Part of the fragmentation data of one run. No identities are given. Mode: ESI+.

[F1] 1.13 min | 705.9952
<peaks>
* 345.119 [80]
* 352.849 [89]
* 384.909 [69]
* 394.753 [86]
* 404.847 [69]
* 404.893 [72]
* 413.817 [94]
* 428.005 [72]
* 447.671 [106]
* 466.944 [74]
* 520.276 [66]
* 540.129 [120]
* 563.294 [89]
* 578.588 [103]
* 582.034 [80]
* 602.026 [100]
* 610.660 [97]
* 622.031 [97]
* 644.011 [999]
* 645.033 [143]
* 674.662 [66]
* 705.986 [189]
</peaks>

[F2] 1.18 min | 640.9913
<peaks>
* 85.047 [357]
* 125.027 [392]
* 225.004 [535]
* 236.861 [500]
* 244.993 [517]
* 254.973 [589]
* 274.953 [375]
* 287.946 [500]
* 297.033 [464]
* 299.149 [446]
* 306.984 [856]
* 310.294 [464]
* 345.880 [517]
* 386.991 [392]
* 462.839 [571]
* 526.360 [446]
* 535.840 [392]
* 535.954 [464]
* 559.196 [410]
* 580.907 [392]
* 602.023 [999]
* 636.779 [392]
</peaks>

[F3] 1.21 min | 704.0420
<peaks>
* 205.100 [71]
* 212.918 [51]
* 254.972 [66]
* 337.100 [53]
* 413.313 [61]
* 417.887 [56]
* 435.190 [64]
* 446.203 [51]
* 458.964 [69]
* 462.684 [56]
* 463.961 [56]
* 496.275 [51]
* 504.030 [58]
* 553.981 [61]
* 557.946 [56]
* 561.887 [69]
* 571.853 [58]
* 582.017 [51]
* 602.031 [61]
* 644.015 [999]
* 645.021 [158]
* 646.015 [69]
</peaks>

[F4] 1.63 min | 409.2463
<peaks>
* 76.921 [308]
* 98.060 [296]
* 98.976 [271]
* 105.032 [333]
* 126.056 [752]
* 143.012 [358]
* 159.009 [271]
* 195.115 [358]
* 215.137 [999]
* 216.132 [321]
* 241.926 [370]
* 279.283 [419]
* 282.051 [296]
* 312.193 [912]
* 321.218 [321]
* 338.064 [296]
* 339.216 [321]
* 351.073 [284]
* 357.229 [580]
* 375.833 [259]
* 385.105 [308]
* 387.845 [419]
</peaks>

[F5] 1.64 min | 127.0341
<peaks>
* 84.959 [999]
* 85.026 [71]
* 102.946 [46]
* 102.968 [308]
* 108.046 [74]
* 110.030 [90]
* 115.031 [109]
* 120.980 [52]
</peaks>

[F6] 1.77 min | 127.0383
<peaks>
* 82.062 [144]
* 84.048 [157]
* 84.961 [352]
* 97.027 [116]
* 100.076 [96]
* 127.038 [999]
</peaks>

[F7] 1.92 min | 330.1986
<peaks>
* 86.097 [458]
* 110.070 [185]
* 118.074 [66]
* 126.055 [121]
* 147.077 [68]
* 149.011 [172]
* 149.057 [218]
* 156.076 [999]
* 163.046 [91]
* 167.114 [116]
* 169.134 [144]
* 183.152 [427]
* 195.112 [106]
* 211.146 [182]
* 217.037 [68]
* 224.130 [81]
* 225.132 [119]
* 255.151 [119]
* 274.161 [205]
* 294.182 [137]
* 314.701 [76]
* 320.955 [76]
</peaks>

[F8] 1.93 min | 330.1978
<peaks>
* 86.096 [818]
* 87.104 [78]
* 98.058 [143]
* 111.065 [103]
* 115.019 [80]
* 126.053 [148]
* 149.061 [270]
* 156.077 [999]
* 169.127 [92]
* 183.150 [483]
* 195.114 [185]
* 211.145 [402]
* 212.143 [78]
* 225.134 [179]
* 255.144 [72]
* 264.027 [83]
* 274.156 [465]
* 281.062 [69]
* 294.182 [152]
* 312.008 [74]
* 312.178 [163]
* 330.196 [342]
</peaks>

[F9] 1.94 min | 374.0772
<peaks>
* 89.060 [60]
* 116.072 [49]
* 135.042 [65]
* 145.030 [46]
* 163.039 [999]
* 164.040 [125]
* 185.014 [47]
* 187.076 [53]
* 196.009 [55]
* 213.008 [56]
* 215.133 [47]
* 237.010 [69]
* 244.114 [49]
* 247.992 [51]
* 257.957 [56]
* 273.032 [76]
* 287.023 [46]
* 319.327 [49]
* 321.179 [58]
* 346.196 [58]
* 348.971 [56]
* 368.916 [55]
</peaks>

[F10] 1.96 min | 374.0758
<peaks>
* 138.987 [80]
* 163.039 [999]
* 164.046 [170]
* 165.108 [100]
* 185.013 [156]
* 195.013 [127]
* 201.048 [87]
* 214.145 [163]
* 215.051 [107]
* 225.931 [83]
* 235.946 [90]
* 247.938 [210]
* 249.014 [110]
* 273.030 [113]
* 277.008 [107]
* 287.046 [90]
* 331.187 [103]
* 334.852 [83]
* 334.939 [87]
* 339.009 [83]
* 360.048 [97]
* 372.053 [113]
</peaks>

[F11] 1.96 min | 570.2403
<peaks>
* 75.042 [78]
* 143.032 [141]
* 205.070 [108]
* 218.133 [165]
* 252.982 [81]
* 264.066 [78]
* 264.107 [78]
* 264.146 [999]
* 265.151 [180]
* 325.068 [87]
* 369.189 [81]
* 399.155 [75]
* 402.052 [90]
* 410.204 [774]
* 411.204 [99]
* 435.929 [87]
* 440.822 [75]
* 490.982 [78]
* 507.958 [90]
* 508.537 [132]
* 510.984 [78]
* 521.039 [75]
</peaks>

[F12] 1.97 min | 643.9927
<peaks>
* 84.045 [272]
* 86.094 [282]
* 163.034 [380]
* 243.996 [272]
* 245.015 [304]
* 311.025 [347]
* 368.995 [326]
* 415.987 [282]
* 421.347 [282]
* 468.011 [424]
* 472.784 [347]
* 509.621 [315]
* 510.745 [282]
* 516.330 [337]
* 517.917 [282]
* 530.201 [369]
* 602.037 [532]
* 622.018 [369]
* 627.237 [347]
* 639.975 [282]
* 640.954 [347]
* 641.005 [999]
</peaks>

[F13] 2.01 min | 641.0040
<peaks>
* 141.125 [338]
* 167.089 [338]
* 177.012 [380]
* 204.084 [999]
* 225.083 [450]
* 324.012 [352]
* 329.653 [380]
* 332.936 [324]
* 337.102 [492]
* 363.772 [380]
* 394.884 [338]
* 433.123 [352]
* 490.538 [422]
* 496.019 [366]
* 511.015 [338]
* 516.062 [352]
* 518.026 [394]
* 531.929 [366]
* 537.102 [338]
* 550.553 [422]
* 579.069 [450]
* 610.609 [352]
</peaks>

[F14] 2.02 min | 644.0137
<peaks>
* 131.067 [38]
* 197.020 [32]
* 238.977 [37]
* 270.929 [40]
* 308.729 [32]
* 341.969 [36]
* 362.091 [32]
* 367.823 [32]
* 372.023 [36]
* 469.123 [42]
* 479.005 [32]
* 497.047 [35]
* 502.502 [32]
* 596.267 [37]
* 597.950 [33]
* 600.655 [35]
* 603.046 [43]
* 622.026 [61]
* 640.867 [40]
* 641.011 [124]
* 641.941 [51]
* 644.007 [999]
</peaks>

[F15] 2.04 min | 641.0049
<peaks>
* 84.043 [717]
* 197.987 [521]
* 204.087 [456]
* 245.941 [456]
* 253.110 [434]
* 267.063 [478]
* 268.975 [630]
* 330.198 [521]
* 339.223 [521]
* 358.975 [608]
* 390.454 [586]
* 421.016 [652]
* 461.255 [630]
* 486.141 [717]
* 530.650 [456]
* 545.851 [999]
* 565.238 [630]
* 582.272 [673]
* 591.309 [521]
* 595.851 [543]
* 602.003 [673]
* 641.006 [760]
</peaks>

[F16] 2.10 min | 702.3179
<peaks>
* 87.046 [63]
* 132.102 [75]
* 158.077 [46]
* 233.078 [52]
* 264.144 [533]
* 265.148 [180]
* 320.884 [48]
* 410.202 [527]
* 410.349 [59]
* 411.204 [120]
* 451.238 [57]
* 528.835 [61]
* 545.169 [82]
* 565.029 [57]
* 593.602 [55]
* 602.024 [88]
* 632.714 [48]
* 644.010 [999]
* 644.715 [67]
* 644.944 [48]
* 645.003 [216]
* 702.316 [147]
</peaks>

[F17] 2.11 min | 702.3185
<peaks>
* 85.028 [55]
* 128.111 [53]
* 129.055 [113]
* 147.070 [79]
* 157.047 [60]
* 174.108 [105]
* 218.139 [324]
* 264.143 [904]
* 265.150 [53]
* 370.954 [55]
* 410.139 [64]
* 410.201 [999]
* 411.215 [268]
* 413.220 [70]
* 476.935 [51]
* 556.267 [168]
* 556.623 [58]
* 609.910 [55]
* 622.026 [62]
* 644.010 [529]
* 645.008 [69]
* 702.326 [237]
</peaks>

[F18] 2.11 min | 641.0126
<peaks>
* 212.035 [420]
* 229.034 [348]
* 288.005 [420]
* 292.065 [420]
* 333.221 [362]
* 399.142 [348]
* 408.859 [333]
* 437.810 [420]
* 442.951 [478]
* 465.381 [333]
* 472.222 [333]
* 482.875 [550]
* 529.714 [333]
* 534.092 [521]
* 537.057 [333]
* 539.625 [405]
* 566.977 [420]
* 594.976 [405]
* 598.009 [362]
* 602.018 [536]
* 622.082 [536]
* 641.003 [999]
</peaks>

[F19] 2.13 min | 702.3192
<peaks>
* 138.066 [73]
* 167.109 [65]
* 218.138 [123]
* 264.036 [63]
* 264.143 [757]
* 265.161 [71]
* 410.201 [942]
* 411.207 [174]
* 556.260 [144]
* 557.259 [119]
* 561.931 [69]
* 568.548 [71]
* 578.167 [63]
* 598.124 [71]
* 602.014 [67]
* 603.124 [65]
* 622.020 [95]
* 641.007 [127]
* 644.009 [999]
* 645.014 [142]
* 662.325 [73]
* 702.323 [281]
</peaks>

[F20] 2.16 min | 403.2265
<peaks>
* 102.055 [112]
* 147.047 [231]
* 156.079 [387]
* 207.012 [102]
* 207.160 [122]
* 214.144 [200]
* 294.190 [116]
* 318.374 [105]
* 328.677 [126]
* 338.690 [109]
* 342.006 [105]
* 357.238 [105]
* 376.208 [265]
* 377.980 [126]
* 378.993 [163]
* 385.187 [194]
* 385.222 [999]
* 385.720 [150]
* 386.220 [156]
* 394.224 [462]
* 395.237 [146]
* 403.223 [112]
</peaks>

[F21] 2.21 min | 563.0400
<peaks>
* 139.126 [71]
* 149.089 [102]
* 250.014 [119]
* 271.028 [133]
* 272.084 [85]
* 290.018 [79]
* 292.939 [102]
* 293.017 [999]
* 295.019 [111]
* 313.012 [74]
* 322.955 [94]
* 329.902 [94]
* 358.970 [79]
* 370.960 [77]
* 384.950 [74]
* 434.957 [91]
* 456.141 [74]
* 460.979 [91]
* 469.741 [105]
* 533.834 [97]
* 538.246 [74]
* 556.043 [111]
</peaks>

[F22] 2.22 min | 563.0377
<peaks>
* 121.019 [51]
* 138.046 [51]
* 183.122 [47]
* 226.054 [49]
* 246.079 [55]
* 253.995 [63]
* 271.041 [75]
* 293.014 [999]
* 294.022 [152]
* 295.009 [167]
* 311.018 [91]
* 322.138 [67]
* 326.987 [69]
* 363.024 [55]
* 363.092 [49]
* 364.009 [65]
* 391.329 [53]
* 402.875 [47]
* 407.677 [47]
* 455.964 [49]
* 480.107 [69]
* 499.236 [49]
</peaks>

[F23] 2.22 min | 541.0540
<peaks>
* 116.998 [54]
* 156.012 [824]
* 157.007 [63]
* 231.987 [56]
* 271.033 [999]
* 271.995 [76]
* 272.031 [177]
* 273.031 [52]
* 309.076 [65]
* 347.055 [85]
* 363.017 [58]
* 394.813 [56]
* 403.349 [69]
* 409.487 [67]
* 420.073 [58]
* 439.126 [58]
* 464.952 [56]
* 470.172 [58]
* 474.996 [65]
* 480.214 [60]
* 528.705 [58]
* 538.229 [90]
</peaks>

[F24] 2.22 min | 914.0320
<peaks>
* 203.809 [156]
* 274.035 [90]
* 274.093 [113]
* 293.015 [999]
* 294.017 [233]
* 295.016 [130]
* 334.034 [90]
* 389.009 [113]
* 448.972 [123]
* 496.976 [113]
* 498.052 [107]
* 521.282 [100]
* 525.021 [137]
* 563.220 [97]
* 622.024 [210]
* 629.389 [103]
* 644.014 [183]
* 666.472 [113]
* 683.098 [110]
* 811.309 [110]
* 813.315 [113]
* 830.142 [97]
</peaks>

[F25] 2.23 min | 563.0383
<peaks>
* 174.063 [39]
* 215.086 [37]
* 234.810 [46]
* 250.000 [37]
* 271.036 [133]
* 272.036 [58]
* 292.968 [42]
* 293.014 [999]
* 293.960 [39]
* 294.012 [213]
* 295.019 [63]
* 302.126 [39]
* 311.019 [43]
* 342.965 [37]
* 345.003 [54]
* 346.009 [42]
* 364.040 [39]
* 435.516 [38]
* 441.425 [41]
* 447.143 [41]
* 451.287 [38]
* 525.347 [39]
</peaks>

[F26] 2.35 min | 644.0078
<peaks>
* 105.032 [74]
* 121.029 [53]
* 164.986 [70]
* 177.025 [54]
* 188.069 [39]
* 204.079 [54]
* 247.924 [51]
* 316.117 [49]
* 428.117 [37]
* 431.176 [43]
* 434.029 [37]
* 563.617 [76]
* 571.108 [39]
* 576.577 [37]
* 579.178 [63]
* 582.009 [51]
* 602.020 [110]
* 640.790 [48]
* 641.005 [167]
* 641.510 [43]
* 641.728 [43]
* 644.012 [999]
</peaks>

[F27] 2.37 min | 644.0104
<peaks>
* 110.990 [23]
* 117.056 [23]
* 163.072 [23]
* 325.117 [22]
* 331.106 [20]
* 333.056 [22]
* 463.495 [20]
* 483.195 [24]
* 485.865 [22]
* 497.112 [24]
* 522.357 [26]
* 527.019 [22]
* 528.000 [26]
* 534.141 [22]
* 537.017 [27]
* 542.844 [25]
* 570.432 [23]
* 594.221 [33]
* 612.089 [28]
* 622.039 [23]
* 641.002 [113]
* 644.011 [999]
</peaks>

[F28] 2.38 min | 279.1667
<peaks>
* 86.096 [999]
* 87.101 [89]
* 105.026 [89]
* 120.010 [104]
* 120.082 [95]
* 138.066 [76]
* 154.039 [70]
* 159.104 [107]
* 163.043 [95]
* 166.084 [85]
* 190.931 [60]
* 192.962 [104]
* 196.034 [57]
* 201.925 [66]
* 205.088 [79]
* 211.058 [70]
* 221.936 [60]
* 231.090 [63]
* 233.161 [60]
* 255.051 [139]
* 275.119 [70]
* 275.140 [66]
</peaks>

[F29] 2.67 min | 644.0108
<peaks>
* 149.062 [66]
* 171.117 [78]
* 173.097 [69]
* 256.121 [78]
* 262.943 [69]
* 280.109 [88]
* 314.242 [73]
* 329.154 [149]
* 396.963 [73]
* 412.899 [76]
* 441.133 [81]
* 464.234 [73]
* 470.694 [78]
* 479.066 [66]
* 488.143 [71]
* 519.994 [69]
* 562.022 [93]
* 567.770 [76]
* 573.935 [93]
* 622.011 [98]
* 641.012 [95]
* 644.011 [999]
</peaks>

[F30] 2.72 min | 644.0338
<peaks>
* 163.036 [449]
* 204.054 [355]
* 274.932 [220]
* 300.945 [237]
* 316.958 [271]
* 318.776 [313]
* 319.147 [220]
* 324.134 [245]
* 333.239 [220]
* 377.397 [288]
* 400.462 [288]
* 409.030 [229]
* 415.108 [220]
* 421.113 [220]
* 468.433 [381]
* 507.203 [271]
* 524.907 [229]
* 534.592 [262]
* 534.898 [245]
* 587.736 [288]
* 600.331 [237]
* 640.990 [999]
</peaks>

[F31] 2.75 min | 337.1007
<peaks>
* 97.076 [33]
* 120.079 [43]
* 147.117 [30]
* 164.992 [24]
* 176.158 [22]
* 184.950 [29]
* 206.071 [30]
* 207.026 [19]
* 232.144 [35]
* 235.015 [39]
* 255.120 [22]
* 266.190 [34]
* 273.081 [32]
* 279.121 [22]
* 284.966 [40]
* 325.138 [27]
* 331.206 [24]
* 335.163 [45]
* 337.104 [999]
</peaks>

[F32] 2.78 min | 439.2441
<peaks>
* 91.056 [76]
* 119.050 [158]
* 147.044 [999]
* 162.019 [70]
* 203.120 [164]
* 204.102 [507]
* 213.157 [84]
* 221.124 [68]
* 231.950 [57]
* 275.148 [78]
* 275.179 [283]
* 276.176 [78]
* 292.200 [566]
* 293.203 [111]
* 299.137 [60]
* 333.834 [57]
* 336.919 [74]
* 338.129 [57]
* 345.181 [66]
* 354.208 [60]
* 421.207 [68]
* 439.239 [466]
</peaks>

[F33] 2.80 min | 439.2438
<peaks>
* 110.070 [60]
* 112.112 [60]
* 117.073 [79]
* 119.051 [85]
* 147.044 [999]
* 148.046 [137]
* 204.101 [488]
* 213.160 [62]
* 247.939 [69]
* 252.035 [73]
* 252.058 [75]
* 274.202 [123]
* 275.173 [89]
* 292.203 [659]
* 293.222 [87]
* 314.951 [58]
* 317.069 [85]
* 339.956 [58]
* 377.136 [62]
* 413.018 [75]
* 417.460 [71]
* 439.243 [513]
</peaks>

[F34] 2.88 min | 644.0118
<peaks>
* 163.038 [178]
* 237.007 [115]
* 247.926 [50]
* 248.936 [50]
* 265.197 [54]
* 308.965 [50]
* 322.186 [57]
* 339.222 [50]
* 358.895 [52]
* 400.680 [63]
* 411.052 [67]
* 429.839 [52]
* 517.395 [82]
* 536.098 [57]
* 549.651 [109]
* 564.610 [59]
* 601.091 [63]
* 603.086 [57]
* 614.854 [54]
* 641.007 [121]
* 641.517 [61]
* 644.009 [999]
</peaks>

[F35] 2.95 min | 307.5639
<peaks>
* 117.031 [93]
* 145.022 [93]
* 153.001 [62]
* 163.038 [999]
* 163.144 [72]
* 164.043 [79]
* 176.014 [86]
* 195.084 [79]
* 207.037 [67]
* 218.998 [134]
* 237.016 [79]
* 239.130 [67]
* 244.071 [77]
* 250.172 [81]
* 255.018 [84]
* 268.057 [72]
* 273.029 [328]
* 277.902 [86]
* 287.048 [93]
* 296.055 [419]
* 304.995 [67]
* 305.064 [232]
</peaks>

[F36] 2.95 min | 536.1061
<peaks>
* 135.050 [30]
* 145.030 [35]
* 163.039 [999]
* 164.045 [60]
* 165.042 [36]
* 185.020 [48]
* 211.031 [29]
* 215.054 [65]
* 222.951 [37]
* 255.023 [58]
* 256.143 [29]
* 298.035 [29]
* 315.017 [32]
* 341.881 [31]
* 359.065 [30]
* 377.084 [147]
* 393.055 [31]
* 418.159 [40]
* 463.565 [29]
* 507.090 [29]
* 521.110 [33]
* 536.113 [68]
</peaks>

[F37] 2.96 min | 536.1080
<peaks>
* 116.073 [36]
* 135.041 [97]
* 145.025 [56]
* 163.039 [999]
* 164.042 [78]
* 203.028 [36]
* 209.014 [36]
* 216.966 [38]
* 255.021 [111]
* 256.023 [43]
* 273.025 [74]
* 359.074 [88]
* 377.085 [455]
* 411.033 [40]
* 411.070 [35]
* 427.266 [35]
* 433.056 [48]
* 439.956 [39]
* 444.018 [35]
* 458.152 [42]
* 520.446 [37]
* 529.322 [58]
</peaks>

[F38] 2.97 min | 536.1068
<peaks>
* 117.027 [58]
* 145.030 [187]
* 146.962 [63]
* 163.039 [999]
* 164.042 [94]
* 175.077 [91]
* 255.018 [65]
* 268.119 [93]
* 271.159 [58]
* 317.094 [52]
* 355.093 [66]
* 359.075 [117]
* 377.086 [449]
* 378.092 [105]
* 393.055 [84]
* 420.199 [72]
* 420.225 [82]
* 426.179 [52]
* 491.946 [70]
* 519.108 [58]
* 527.763 [56]
* 533.297 [56]
</peaks>

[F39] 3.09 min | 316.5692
<peaks>
* 105.026 [75]
* 131.081 [60]
* 135.043 [53]
* 136.076 [93]
* 145.026 [211]
* 149.059 [557]
* 150.062 [213]
* 151.064 [58]
* 163.038 [999]
* 194.025 [60]
* 204.028 [53]
* 216.127 [80]
* 237.007 [64]
* 255.018 [131]
* 255.115 [107]
* 256.033 [58]
* 272.978 [53]
* 273.023 [115]
* 293.109 [67]
* 296.054 [109]
* 297.026 [55]
* 309.070 [67]
</peaks>

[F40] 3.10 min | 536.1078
<peaks>
* 135.043 [80]
* 163.040 [999]
* 164.044 [111]
* 185.018 [77]
* 232.033 [42]
* 237.011 [53]
* 255.018 [56]
* 273.030 [129]
* 294.992 [56]
* 337.088 [45]
* 359.072 [91]
* 377.079 [114]
* 378.084 [73]
* 393.053 [62]
* 411.063 [67]
* 431.726 [46]
* 434.019 [45]
* 464.092 [46]
* 493.123 [59]
* 501.895 [48]
* 516.625 [44]
* 536.112 [58]
</peaks>

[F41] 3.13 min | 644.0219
<peaks>
* 159.047 [307]
* 163.043 [999]
* 187.146 [269]
* 240.965 [307]
* 247.930 [317]
* 268.078 [259]
* 273.034 [461]
* 347.064 [346]
* 396.837 [288]
* 455.983 [317]
* 465.556 [269]
* 469.080 [317]
* 489.134 [269]
* 517.993 [259]
* 562.010 [317]
* 579.333 [548]
* 582.009 [327]
* 602.016 [259]
* 619.070 [317]
* 626.520 [269]
* 640.804 [327]
* 641.001 [740]
</peaks>

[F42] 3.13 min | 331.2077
<peaks>
* 84.901 [57]
* 85.029 [45]
* 128.067 [50]
* 150.066 [38]
* 160.031 [59]
* 161.007 [72]
* 163.042 [72]
* 173.080 [40]
* 189.038 [43]
* 198.982 [57]
* 207.113 [36]
* 210.093 [38]
* 229.036 [43]
* 230.919 [55]
* 237.007 [35]
* 240.931 [45]
* 249.092 [40]
* 263.015 [53]
* 310.918 [36]
* 312.296 [36]
* 329.191 [160]
* 331.207 [999]
</peaks>

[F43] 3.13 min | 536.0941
<peaks>
* 145.026 [81]
* 153.992 [81]
* 159.118 [109]
* 163.039 [999]
* 219.155 [90]
* 237.002 [81]
* 243.097 [84]
* 255.018 [90]
* 256.042 [81]
* 259.007 [90]
* 282.126 [84]
* 313.028 [87]
* 319.085 [128]
* 333.047 [106]
* 341.674 [118]
* 358.923 [87]
* 359.067 [149]
* 377.080 [249]
* 430.075 [96]
* 465.157 [93]
* 480.036 [103]
* 534.578 [93]
</peaks>

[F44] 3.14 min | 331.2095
<peaks>
* 135.046 [31]
* 149.053 [79]
* 151.072 [25]
* 163.039 [71]
* 173.134 [27]
* 183.080 [31]
* 204.924 [25]
* 209.076 [21]
* 211.146 [30]
* 239.031 [24]
* 239.868 [22]
* 244.941 [22]
* 267.920 [29]
* 271.009 [20]
* 278.055 [21]
* 287.889 [20]
* 299.146 [25]
* 304.033 [20]
* 311.041 [28]
* 319.126 [20]
* 329.192 [104]
* 331.209 [999]
</peaks>

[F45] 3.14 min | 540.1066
<peaks>
* 133.060 [402]
* 163.042 [999]
* 164.040 [299]
* 213.143 [299]
* 215.053 [827]
* 246.074 [356]
* 267.052 [494]
* 270.075 [437]
* 277.070 [367]
* 286.894 [299]
* 323.148 [310]
* 337.084 [517]
* 339.223 [299]
* 341.036 [310]
* 377.089 [804]
* 401.003 [287]
* 406.253 [333]
* 468.470 [402]
* 474.660 [333]
* 487.322 [379]
* 490.003 [287]
* 532.118 [356]
</peaks>

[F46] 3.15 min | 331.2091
<peaks>
* 109.097 [16]
* 113.027 [18]
* 119.051 [21]
* 131.873 [20]
* 135.050 [21]
* 148.071 [20]
* 149.059 [104]
* 163.041 [68]
* 177.054 [21]
* 190.045 [18]
* 193.018 [15]
* 213.073 [17]
* 229.005 [17]
* 266.072 [17]
* 278.018 [20]
* 295.100 [15]
* 305.118 [21]
* 315.070 [17]
* 322.042 [15]
* 329.076 [18]
* 329.196 [161]
* 331.209 [999]
</peaks>

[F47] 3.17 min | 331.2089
<peaks>
* 95.086 [15]
* 105.034 [32]
* 137.062 [17]
* 144.102 [13]
* 149.058 [100]
* 160.119 [30]
* 163.037 [24]
* 165.072 [21]
* 201.127 [20]
* 207.025 [18]
* 247.076 [18]
* 253.086 [14]
* 256.969 [16]
* 265.907 [20]
* 270.272 [15]
* 279.004 [15]
* 281.139 [17]
* 282.052 [17]
* 312.142 [16]
* 329.149 [15]
* 329.197 [54]
* 331.210 [999]
</peaks>

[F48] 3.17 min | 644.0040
<peaks>
* 163.013 [55]
* 163.033 [64]
* 164.042 [58]
* 187.127 [73]
* 251.068 [64]
* 252.987 [64]
* 273.035 [80]
* 299.715 [78]
* 329.992 [100]
* 361.983 [67]
* 442.044 [62]
* 459.208 [58]
* 463.279 [78]
* 467.184 [80]
* 496.017 [82]
* 562.221 [69]
* 563.700 [71]
* 602.027 [100]
* 608.967 [60]
* 641.914 [73]
* 642.265 [102]
* 644.012 [999]
</peaks>

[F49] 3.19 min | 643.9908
<peaks>
* 120.996 [810]
* 162.922 [702]
* 271.108 [702]
* 348.140 [999]
* 368.002 [702]
* 388.831 [756]
* 409.139 [810]
* 459.993 [729]
* 460.969 [675]
* 483.508 [702]
* 488.347 [675]
* 516.953 [810]
* 519.443 [783]
* 528.984 [837]
* 540.002 [729]
* 544.221 [756]
* 555.582 [702]
* 565.060 [837]
* 574.912 [837]
* 598.885 [729]
* 607.362 [702]
* 637.967 [675]
</peaks>

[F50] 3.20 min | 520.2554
<peaks>
* 106.977 [67]
* 135.042 [59]
* 159.091 [134]
* 163.039 [999]
* 164.044 [374]
* 165.043 [55]
* 171.046 [57]
* 225.116 [77]
* 255.114 [100]
* 263.078 [59]
* 273.786 [61]
* 285.130 [77]
* 286.121 [59]
* 301.119 [126]
* 302.153 [110]
* 333.195 [61]
* 337.115 [97]
* 354.228 [79]
* 412.794 [89]
* 422.995 [57]
* 439.019 [67]
* 463.892 [71]
</peaks>

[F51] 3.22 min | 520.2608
<peaks>
* 117.032 [43]
* 120.081 [123]
* 123.115 [45]
* 130.961 [43]
* 132.078 [61]
* 160.088 [50]
* 161.104 [60]
* 163.038 [999]
* 164.041 [164]
* 175.993 [51]
* 177.056 [53]
* 244.921 [53]
* 295.063 [50]
* 301.121 [68]
* 303.158 [60]
* 312.897 [68]
* 315.143 [55]
* 392.232 [53]
* 400.981 [50]
* 405.187 [70]
* 407.159 [45]
* 469.527 [53]
</peaks>

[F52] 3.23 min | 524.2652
<peaks>
* 159.094 [124]
* 173.093 [95]
* 178.062 [111]
* 178.960 [92]
* 179.002 [92]
* 187.083 [85]
* 221.021 [118]
* 265.060 [108]
* 266.975 [102]
* 267.146 [105]
* 302.126 [147]
* 303.285 [102]
* 315.153 [98]
* 316.055 [115]
* 333.150 [92]
* 342.183 [115]
* 357.130 [88]
* 375.112 [154]
* 424.002 [92]
* 435.210 [95]
* 482.251 [92]
* 524.262 [999]
</peaks>

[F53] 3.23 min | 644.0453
<peaks>
* 129.054 [723]
* 152.954 [659]
* 163.085 [914]
* 201.087 [616]
* 250.940 [680]
* 281.990 [723]
* 347.983 [871]
* 377.460 [637]
* 380.071 [744]
* 380.952 [616]
* 393.953 [616]
* 409.272 [786]
* 425.877 [616]
* 476.987 [595]
* 533.654 [616]
* 538.952 [702]
* 555.090 [893]
* 555.939 [595]
* 601.045 [723]
* 602.019 [999]
* 624.011 [595]
* 641.016 [765]
</peaks>

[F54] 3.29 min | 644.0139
<peaks>
* 124.971 [70]
* 179.070 [70]
* 201.037 [72]
* 217.010 [68]
* 237.057 [89]
* 312.133 [84]
* 398.669 [86]
* 418.851 [77]
* 425.173 [70]
* 464.060 [77]
* 483.522 [77]
* 485.071 [63]
* 520.630 [61]
* 546.211 [61]
* 566.370 [61]
* 595.208 [61]
* 599.005 [70]
* 609.183 [68]
* 640.819 [61]
* 641.000 [170]
* 641.486 [91]
* 644.015 [999]
</peaks>

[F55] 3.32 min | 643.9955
<peaks>
* 85.021 [326]
* 179.084 [402]
* 216.994 [347]
* 230.941 [380]
* 236.154 [488]
* 265.068 [326]
* 285.065 [402]
* 322.069 [315]
* 362.932 [347]
* 389.014 [347]
* 425.499 [358]
* 428.075 [315]
* 428.159 [304]
* 428.406 [358]
* 435.978 [445]
* 447.029 [358]
* 487.535 [304]
* 525.679 [391]
* 574.966 [304]
* 602.029 [369]
* 641.016 [999]
* 642.017 [315]
</peaks>

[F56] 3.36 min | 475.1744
<peaks>
* 123.008 [76]
* 140.072 [76]
* 174.872 [125]
* 206.081 [102]
* 220.155 [125]
* 222.996 [92]
* 245.111 [92]
* 271.151 [266]
* 285.132 [105]
* 299.143 [999]
* 300.092 [89]
* 300.145 [171]
* 309.931 [79]
* 310.081 [76]
* 315.210 [79]
* 327.057 [135]
* 373.035 [92]
* 399.068 [164]
* 412.145 [85]
* 429.127 [95]
* 461.565 [95]
* 475.176 [171]
</peaks>

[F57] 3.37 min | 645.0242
<peaks>
* 134.068 [537]
* 163.041 [481]
* 181.049 [555]
* 230.186 [592]
* 332.971 [462]
* 344.162 [962]
* 354.991 [518]
* 374.979 [481]
* 389.112 [592]
* 395.258 [537]
* 443.188 [462]
* 512.837 [611]
* 519.326 [592]
* 527.784 [555]
* 549.006 [462]
* 557.070 [462]
* 558.488 [462]
* 603.047 [592]
* 622.016 [500]
* 641.545 [611]
* 642.003 [943]
* 645.021 [999]
</peaks>

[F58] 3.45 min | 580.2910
<peaks>
* 163.036 [98]
* 201.161 [76]
* 217.127 [76]
* 245.945 [148]
* 247.931 [79]
* 255.085 [100]
* 258.003 [81]
* 266.121 [79]
* 316.971 [81]
* 336.149 [83]
* 368.925 [95]
* 369.182 [79]
* 412.298 [79]
* 473.325 [88]
* 520.278 [91]
* 533.399 [76]
* 538.985 [83]
* 543.908 [95]
* 564.244 [76]
* 576.599 [100]
* 578.402 [83]
* 580.291 [999]
</peaks>

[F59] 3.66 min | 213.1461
<peaks>
* 81.069 [88]
* 110.015 [176]
* 120.977 [69]
* 139.969 [114]
* 143.993 [75]
* 147.007 [85]
* 149.098 [85]
* 149.944 [72]
* 150.057 [69]
* 150.934 [72]
* 153.129 [91]
* 162.011 [323]
* 167.014 [85]
* 179.000 [85]
* 184.016 [78]
* 189.116 [69]
* 189.168 [124]
* 191.037 [108]
* 195.040 [75]
* 197.023 [118]
* 198.077 [78]
* 213.147 [999]
</peaks>

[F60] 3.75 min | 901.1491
<peaks>
* 152.058 [80]
* 187.108 [999]
* 220.112 [132]
* 257.131 [71]
* 274.142 [215]
* 363.172 [94]
* 370.225 [76]
* 376.964 [76]
* 398.215 [83]
* 408.209 [80]
* 414.233 [80]
* 479.260 [76]
* 578.298 [113]
* 716.320 [85]
* 741.765 [78]
* 743.534 [78]
* 750.709 [99]
* 791.577 [76]
* 838.135 [76]
* 838.777 [113]
* 839.794 [123]
* 865.116 [80]
</peaks>

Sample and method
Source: Homo sapiens
Mass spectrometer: impact
Study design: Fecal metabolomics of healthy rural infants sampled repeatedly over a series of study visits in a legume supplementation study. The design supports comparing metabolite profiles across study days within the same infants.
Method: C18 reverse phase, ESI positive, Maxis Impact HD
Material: feces
Extract: ethanol-water (9:1)
Clinical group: healthy
Time: day 12
Dataset: Malawi Legume Study
MassIVE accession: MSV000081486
